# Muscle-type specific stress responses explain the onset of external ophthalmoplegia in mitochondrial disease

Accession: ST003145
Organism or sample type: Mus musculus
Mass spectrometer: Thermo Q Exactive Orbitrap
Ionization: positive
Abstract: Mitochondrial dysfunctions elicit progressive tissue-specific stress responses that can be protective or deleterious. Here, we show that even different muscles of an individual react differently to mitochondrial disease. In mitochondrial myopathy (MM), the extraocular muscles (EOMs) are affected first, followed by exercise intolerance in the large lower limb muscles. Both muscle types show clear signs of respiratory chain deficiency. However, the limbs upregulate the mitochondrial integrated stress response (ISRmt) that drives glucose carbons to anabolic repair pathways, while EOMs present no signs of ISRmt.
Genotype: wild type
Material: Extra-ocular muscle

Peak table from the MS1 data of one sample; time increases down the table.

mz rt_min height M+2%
124.059 9.95 9.8e4 -
137.046 9.97 1.9e6 -
204.123 9.97 1.2e6 -
268.104 9.97 7.5e5 -
315.158 9.97 5.4e5 -
162.059 9.97 3.5e5 -
167.107 9.97 1.7e5 -
147.076 9.97 1.7e5 -
338.341 9.97 1.6e5 -
313.176 9.97 1.2e5 -
139.050 9.97 9.3e4 -
245.113 9.97 8.9e4 -
349.117 9.99 1.6e6 -
431.141 9.99 1.5e6 -
229.118 9.99 5.4e5 -
222.112 9.99 3.4e5 -
212.087 9.99 3.1e5 -
118.082 9.99 2.7e5 -
164.092 9.99 2.6e5 -
330.058 9.99 2.0e5 -
371.315 9.99 1.4e5 -
314.084 9.99 1.4e5 -
418.157 9.99 1.3e5 -
534.203 9.99 1.3e5 -
476.198 9.99 8.5e4 -
274.092 10.01 1.1e6 -
72.081 10.01 6.5e5 -
382.106 10.01 5.7e5 -
544.084 10.01 4.5e5 -
329.005 10.01 4.1e5 -
162.133 10.01 2.3e5 -
193.134 10.01 1.8e5 -
168.069 10.01 1.3e5 -
306.264 10.01 1.0e5 -
64.016 10.01 8.7e4 -
212.149 10.01 8.6e4 -
170.092 10.03 1.1e6 -
203.139 10.03 4.4e5 -
166.086 10.03 2.9e5 -
257.153 10.03 2.5e5 -
156.102 10.03 2.2e5 -
118.090 10.03 2.1e5 -
413.176 10.03 1.5e5 -
89.071 10.03 1.1e5 -
138.049 10.03 1.0e5 -
357.201 10.03 9.0e4 -
310.113 10.05 1.4e6 -
292.103 10.05 5.8e5 -
250.051 10.05 4.6e5 -
87.044 10.05 3.2e5 -
290.135 10.05 3.2e5 -
272.134 10.05 2.4e5 -
293.063 10.05 2.3e5 -
469.096 10.05 1.5e5 -
277.089 10.05 1.4e5 -
261.119 10.05 1.4e5 -
95.060 10.05 1.3e5 -
128.071 10.05 1.2e5 -
300.165 10.05 1.2e5 -
115.123 10.05 1.0e5 -
270.112 10.05 1.0e5 -
168.077 10.05 9.1e4 -
182.024 10.05 8.9e4 -
167.048 10.07 1.2e6 7
100.076 10.07 6.7e5 -
178.107 10.07 3.4e5 -
320.091 10.07 2.8e5 -
234.077 10.07 2.7e5 -
332.095 10.07 2.1e5 -
162.124 10.07 1.8e5 -
331.002 10.07 1.6e5 -
255.107 10.07 1.6e5 -
196.080 10.07 1.5e5 -
169.086 10.07 1.3e5 -
119.083 10.07 1.1e5 -
182.165 10.07 1.0e5 -
188.128 10.07 9.7e4 -
150.058 10.07 9.2e4 -
222.170 10.07 9.0e4 -
228.232 10.07 9.0e4 -
180.044 10.07 8.5e4 -
550.235 10.09 3.0e5 -
205.107 10.09 1.8e5 -
103.050 10.09 1.7e5 -
89.035 10.09 1.0e5 -
216.123 10.09 8.9e4 -
423.183 10.09 8.6e4 -
351.158 10.10 5.6e5 -
118.083 10.10 3.3e5 -
187.096 10.10 1.7e5 -
133.032 10.10 1.2e5 -
241.119 10.12 1.2e6 -
176.092 10.12 2.8e5 -
163.082 10.12 2.8e5 -
301.068 10.12 1.9e5 -
59.073 10.12 1.8e5 -
205.068 10.12 1.6e5 -
541.190 10.12 1.6e5 -
174.149 10.12 1.3e5 -
131.082 10.12 1.2e5 -
